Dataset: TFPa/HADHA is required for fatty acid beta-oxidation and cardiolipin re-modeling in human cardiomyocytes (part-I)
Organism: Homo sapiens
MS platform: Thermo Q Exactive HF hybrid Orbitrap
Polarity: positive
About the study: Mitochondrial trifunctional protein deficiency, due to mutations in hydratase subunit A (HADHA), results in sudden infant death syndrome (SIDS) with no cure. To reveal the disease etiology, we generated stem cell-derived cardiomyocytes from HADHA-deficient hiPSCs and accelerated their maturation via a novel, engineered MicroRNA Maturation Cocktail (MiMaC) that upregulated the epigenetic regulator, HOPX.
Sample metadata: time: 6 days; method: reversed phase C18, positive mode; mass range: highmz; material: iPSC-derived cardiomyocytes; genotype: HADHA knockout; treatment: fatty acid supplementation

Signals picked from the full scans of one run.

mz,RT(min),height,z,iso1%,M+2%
1639.117,5.28,4.0e5,-,-,-
1557.095,5.28,3.2e5,1,139,-
1517.095,5.28,2.6e5,-,-,-
1541.096,5.28,2.5e5,-,-,-
1850.855,5.28,1.4e5,-,-,-
1624.142,5.28,2.0e5,-,-,-
1849.374,5.29,2.2e5,-,-,-
1584.134,5.29,1.3e5,-,-,-
1856.843,5.30,1.2e5,2,236,-
1589.094,5.31,3.7e5,-,-,-
1858.358,5.31,3.7e5,-,-,-
1542.092,5.31,2.8e5,1,100,-
1505.072,5.32,3.7e5,-,-,-
1858.869,5.32,3.4e5,1,53,-
1487.607,5.32,3.1e5,-,-,-
1869.859,5.32,1.7e5,2,257,-
1860.375,5.32,1.4e5,-,-,-
1862.375,5.33,2.2e5,2,173,-
1891.364,5.34,4.0e5,-,-,-
1897.389,5.34,3.9e5,2,117,-
1424.047,5.34,3.8e5,1,111,-
1905.388,5.34,2.9e5,-,-,-
1641.127,5.34,1.1e5,-,-,-
1885.378,5.35,2.6e5,1,112,-
1917.414,5.36,2.7e5,1,137,-
1935.928,5.38,4.1e5,-,-,-
1919.417,5.39,4.2e5,2,141,-
1539.632,5.39,3.9e5,-,-,-
1452.081,5.41,3.9e5,-,-,-
1630.119,5.42,4.3e5,1,107,76
1538.624,5.42,3.0e5,-,-,-
1955.429,5.43,4.2e5,2,158,-
1944.428,5.43,3.4e5,2,205,-
1954.924,5.45,3.9e5,1,169,-
1527.116,5.45,3.6e5,-,-,-
1959.927,5.45,3.4e5,-,-,-
1968.930,5.45,2.8e5,1,116,-
1952.903,5.45,1.8e5,2,186,-
1965.921,5.45,1.7e5,-,-,-
1281.842,5.46,4.1e5,1,76,-
1958.430,5.46,2.9e5,1,71,-
1979.937,5.46,2.7e5,1,81,-
1949.920,5.46,2.2e5,-,-,-
1993.928,5.46,2.1e5,-,-,-
1976.916,5.46,2.0e5,-,-,-
1482.068,5.47,3.8e5,1,77,-
1971.926,5.47,3.4e5,1,53,76
1970.432,5.47,3.2e5,-,-,-
1615.171,5.47,3.1e5,-,-,-
1961.422,5.47,2.8e5,-,-,-
1962.923,5.47,2.6e5,-,-,-
1493.193,5.47,2.6e5,-,-,-
1958.925,5.47,2.5e5,-,-,-
1973.420,5.47,2.4e5,1,107,-
1213.877,5.47,2.4e5,-,-,-
1596.650,5.47,2.4e5,-,-,-
1591.109,5.47,2.3e5,-,-,-
1543.202,5.47,2.3e5,-,-,-
1598.648,5.47,2.0e5,1,131,-
1980.422,5.47,2.0e5,-,-,-
1982.419,5.47,1.9e5,2,124,-
1577.628,5.47,1.9e5,-,-,-
1976.438,5.47,1.9e5,-,-,-
1951.911,5.47,1.9e5,-,-,-
1594.659,5.47,1.9e5,1,98,-
1509.161,5.48,2.3e5,-,-,-
1987.420,5.48,1.5e5,-,-,-
1588.641,5.48,1.3e5,-,-,-
1603.629,5.50,1.4e5,-,-,-
1442.053,5.50,1.1e5,-,-,-
1545.101,5.51,3.7e5,-,-,-
1508.161,5.51,3.4e5,-,-,-
1453.095,5.51,3.1e5,1,49,-
1608.113,5.51,2.7e5,-,-,-
1320.081,5.51,1.9e5,1,92,-
1962.408,5.51,1.8e5,-,-,-
1972.413,5.51,1.7e5,2,122,-
1589.625,5.51,1.4e5,-,-,-
1996.902,5.51,1.1e5,-,-,-
1610.634,5.51,1.1e5,1,101,-
1554.607,5.51,1.0e5,-,-,-
1613.142,5.51,9.5e4,-,-,-
1634.136,5.51,8.6e4,-,-,-
1576.626,5.51,2.3e5,1,61,78
1568.638,5.51,1.8e5,1,26,-
1955.405,5.51,1.5e5,-,-,-
1570.660,5.51,1.4e5,-,-,-
1943.394,5.51,1.4e5,-,-,-
1559.612,5.51,1.4e5,-,-,-
1947.901,5.51,1.4e5,1,158,-
1978.417,5.51,1.3e5,1,114,-
1975.401,5.51,1.3e5,-,-,-
1985.423,5.51,1.1e5,1,120,-
1572.643,5.52,2.6e5,1,85,73
1566.641,5.52,1.9e5,-,-,-
1967.426,5.52,1.7e5,-,-,-
1938.869,5.52,1.7e5,-,-,-
1965.432,5.52,1.5e5,-,-,-
1959.405,5.52,1.5e5,-,-,-
1916.404,5.52,1.2e5,-,-,-
